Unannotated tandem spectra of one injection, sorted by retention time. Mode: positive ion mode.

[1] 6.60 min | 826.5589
mz	Abundance [%]
89.0585	2
583.3213	2
703.3698	2
763.3831	3
822.6121	3
823.4116	15
823.6135	2
824.4102	8
824.5601	3
826.5583	100

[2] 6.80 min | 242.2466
mz	Abundance [%]
79.0531	1
86.0975	1
88.0768	2
101.0776	1
102.0941	1
104.0958	1
126.8926	1
200.1270	1
222.7888	1
242.2478	100

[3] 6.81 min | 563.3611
mz	Abundance [%]
89.0594	29
133.0850	23
177.1139	10
188.1033	7
254.1453	9
552.3625	10
552.8726	14
560.8811	24
561.3846	27
563.3608	100

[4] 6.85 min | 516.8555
mz	Abundance [%]
85.1003	29
89.0586	67
117.0894	23
133.0848	100
166.0904	25
177.1141	49
210.1178	43
417.2360	48
508.3408	52
508.8418	52

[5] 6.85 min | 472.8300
mz	Abundance [%]
85.1002	22
89.0595	100
133.0861	57
155.0985	22
177.1109	49
188.1031	29
221.1412	27
373.2155	31
464.3131	32
464.8188	32

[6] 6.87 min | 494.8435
mz	Abundance [%]
89.0580	100
133.0858	49
166.0882	21
177.1109	34
210.1127	22
395.2279	36
435.2712	43
486.3309	29
493.3154	20
494.8472	23

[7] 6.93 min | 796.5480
mz	Abundance [%]
89.0588	2
792.5914	4
793.6055	2
796.5475	100

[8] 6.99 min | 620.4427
mz	Abundance [%]
245.9356	3
289.9440	3
331.9534	4
393.9699	5
413.9744	4
475.9930	3
477.9900	4
540.0070	10
558.0181	5
620.4433	100

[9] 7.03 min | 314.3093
mz	Abundance [%]
83.0835	12
85.0976	9
97.0981	11
145.1009	12
240.2478	10
266.2736	14
274.9344	13
296.2964	100
297.2948	20
314.3055	32

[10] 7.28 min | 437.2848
mz	Abundance [%]
98.9842	20
109.1007	4
117.0924	5
133.0833	5
317.2391	5
377.2660	15
378.2754	3
435.3032	4
435.3931	4
437.2880	100

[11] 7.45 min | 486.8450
mz	Abundance [%]
89.0581	84
133.0855	100
155.1033	31
166.0898	43
177.1107	47
221.1401	32
254.1396	26
373.2162	63
475.8610	31
478.3393	54

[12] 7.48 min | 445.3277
mz	Abundance [%]
80.0532	9
89.0596	100
102.0686	16
124.0807	10
133.0842	92
134.0881	12
155.0972	18
177.1119	59
221.1394	16
283.2633	12

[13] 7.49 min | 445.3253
mz	Abundance [%]
89.0588	64
133.0846	100
155.0964	48
166.0916	15
177.1122	50
199.1255	34
218.1111	15
221.1397	48
443.2780	15
443.3299	36

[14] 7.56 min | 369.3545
mz	Abundance [%]
86.0954	16
109.0996	17
135.1145	18
161.1310	28
175.1455	16
203.1838	16
229.1881	18
259.2398	17
367.3611	30
369.3515	100

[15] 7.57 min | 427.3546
mz	Abundance [%]
81.0718	14
85.0281	100
109.0982	15
115.1131	21
119.1071	15
130.9905	15
133.0962	22
203.1782	13
222.2285	14
425.2871	41

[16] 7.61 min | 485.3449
mz	Abundance [%]
102.0572	4
123.1127	3
191.1782	4
194.1105	3
195.1168	3
206.1153	9
220.1309	4
482.4008	54
483.3996	39
485.3451	100

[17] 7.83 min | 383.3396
mz	Abundance [%]
109.1008	29
132.0998	55
156.0961	31
169.0989	28
177.1315	38
197.1321	29
336.2685	100
338.3396	50
365.3206	29
381.3288	36

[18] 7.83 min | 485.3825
mz	Abundance [%]
102.0584	7
130.0679	5
191.1847	4
385.2052	4
464.3803	11
465.3896	6
468.3888	5
482.3984	100
483.4034	68
485.3791	57

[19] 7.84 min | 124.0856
mz	Abundance [%]
84.0424	3
124.0857	100

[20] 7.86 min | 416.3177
mz	Abundance [%]
104.0540	16
119.0874	10
120.0834	13
150.0565	100
151.0745	12
166.0811	18
195.1279	11
253.2521	10
414.3571	22
416.3154	17

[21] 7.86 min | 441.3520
mz	Abundance [%]
97.1015	18
111.1170	15
167.1756	13
236.8376	13
261.2570	13
263.2713	12
321.3315	12
383.3236	19
439.2878	13
441.3527	100

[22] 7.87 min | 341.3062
mz	Abundance [%]
122.1053	9
163.1437	8
284.2920	7
296.2990	9
296.7330	11
324.3140	11
325.3230	9
339.2084	8
339.3450	8
341.3046	100

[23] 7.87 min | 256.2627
mz	Abundance [%]
89.0581	13
97.0650	7
109.0864	8
134.0581	5
172.0457	7
240.1539	6
249.9412	5
256.2650	100

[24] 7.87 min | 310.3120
mz	Abundance [%]
95.0841	13
97.1001	14
111.0789	8
123.1157	11
135.1224	6
226.2129	7
275.2630	7
293.2928	20
308.3112	8
310.3105	100

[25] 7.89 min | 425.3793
mz	Abundance [%]
109.1018	59
123.1166	44
227.1784	25
229.1977	42
241.1931	40
259.2092	43
407.3575	34
408.3928	26
423.3368	29
425.3823	100

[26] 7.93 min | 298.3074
mz	Abundance [%]
83.0797	4
133.0872	4
139.1462	4
256.2652	100
257.2672	22
258.2828	11
279.2311	5
282.3160	6
296.2958	9
298.3113	89

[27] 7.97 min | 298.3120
mz	Abundance [%]
83.0837	2
88.0724	2
102.0907	2
130.1037	2
197.1326	2
256.2639	64
257.2667	16
258.2747	2
295.3110	2
298.3105	100

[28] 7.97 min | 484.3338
mz	Abundance [%]
115.1099	7
194.1161	8
206.1163	10
272.6981	8
311.2923	11
312.2970	8
464.3911	9
465.3884	12
482.3454	6
482.3988	100

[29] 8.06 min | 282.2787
mz	Abundance [%]
97.0647	8
97.0995	12
98.1030	8
107.0838	8
110.0964	13
138.1281	11
179.1478	8
194.1924	8
264.2663	10
282.2810	100

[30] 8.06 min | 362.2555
mz	Abundance [%]
147.8257	12
149.1084	63
166.0728	20
268.3020	25
314.2506	36
316.3005	27
343.2679	13
345.3276	100
360.3623	47
362.2530	12

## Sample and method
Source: Homo sapiens
Mass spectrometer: maXis
Study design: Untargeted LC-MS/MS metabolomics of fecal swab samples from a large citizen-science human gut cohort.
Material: feces
Extract: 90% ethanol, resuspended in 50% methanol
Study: AmericanGut3K dataset
MassIVE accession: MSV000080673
